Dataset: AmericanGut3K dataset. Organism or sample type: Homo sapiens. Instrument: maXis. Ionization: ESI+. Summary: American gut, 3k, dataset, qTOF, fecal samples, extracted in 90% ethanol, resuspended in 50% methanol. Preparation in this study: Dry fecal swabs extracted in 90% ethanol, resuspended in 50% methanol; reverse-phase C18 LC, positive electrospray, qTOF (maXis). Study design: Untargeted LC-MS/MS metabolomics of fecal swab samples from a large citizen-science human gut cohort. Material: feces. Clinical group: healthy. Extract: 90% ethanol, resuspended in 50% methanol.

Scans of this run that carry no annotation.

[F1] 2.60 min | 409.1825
m/z 349.185  114, 407.188  999, 409.185  367

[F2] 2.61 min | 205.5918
m/z 100.992  61, 111.046  81, 119.004  109, 123.019  61, 139.052  132, 145.019  95, 148.056  239, 151.159  71, 161.064  511, 163.027  261, 171.032  75, 183.076  999, 184.077  136, 189.042  298

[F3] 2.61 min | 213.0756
m/z 116.962  331, 122.063  146, 134.975  221, 139.030  191, 147.037  462, 152.054  141, 154.055  120, 161.063  999, 178.997  196, 183.079  643, 192.063  120, 202.048  151, 205.015  417, 213.073  874

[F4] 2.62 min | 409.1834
m/z 349.183  115, 407.188  999, 409.187  70

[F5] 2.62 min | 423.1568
m/z 145.019  43, 177.043  54, 205.033  43, 205.086  41, 207.054  105, 220.074  37, 233.066  74, 249.037  52, 267.094  36, 321.125  62, 363.161  192, 365.152  45, 421.166  959, 423.157  999

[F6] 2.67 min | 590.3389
m/z 114.057  107, 132.066  131, 133.087  81, 202.104  69, 301.691  88, 314.993  107, 399.972  90, 479.257  79, 494.552  73, 495.231  84, 495.275  71, 543.218  146, 573.311  77, 590.336  999

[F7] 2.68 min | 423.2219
m/z 305.156  49, 363.160  166, 421.169  999, 423.219  95

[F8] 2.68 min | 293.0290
m/z 84.081  646, 113.097  529, 117.055  617, 126.982  588, 149.092  940, 169.074  558, 170.180  999, 211.168  764, 217.089  793, 217.122  705, 227.103  823, 234.056  558, 280.855  969, 285.871  911

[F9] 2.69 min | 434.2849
m/z 89.059  339, 133.085  378, 177.111  172, 221.137  60, 415.253  999, 416.257  213, 417.260  50, 432.280  316

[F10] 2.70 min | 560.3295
m/z 89.061  53, 133.084  120, 163.144  63, 177.097  57, 247.139  51, 289.138  53, 293.010  139, 321.127  44, 336.129  74, 395.919  48, 438.238  57, 502.103  84, 558.607  48, 560.327  999

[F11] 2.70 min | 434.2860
m/z 89.059  307, 133.085  366, 177.111  195, 221.138  64, 327.200  33, 371.226  33, 415.253  999, 416.257  240, 417.258  49, 432.280  337

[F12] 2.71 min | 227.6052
m/z 139.050  150, 145.017  295, 152.059  95, 161.064  367, 163.025  90, 174.073  139, 181.018  84, 183.078  335, 189.041  171, 205.090  999, 207.053  220, 208.094  106, 209.099  72, 225.061  67
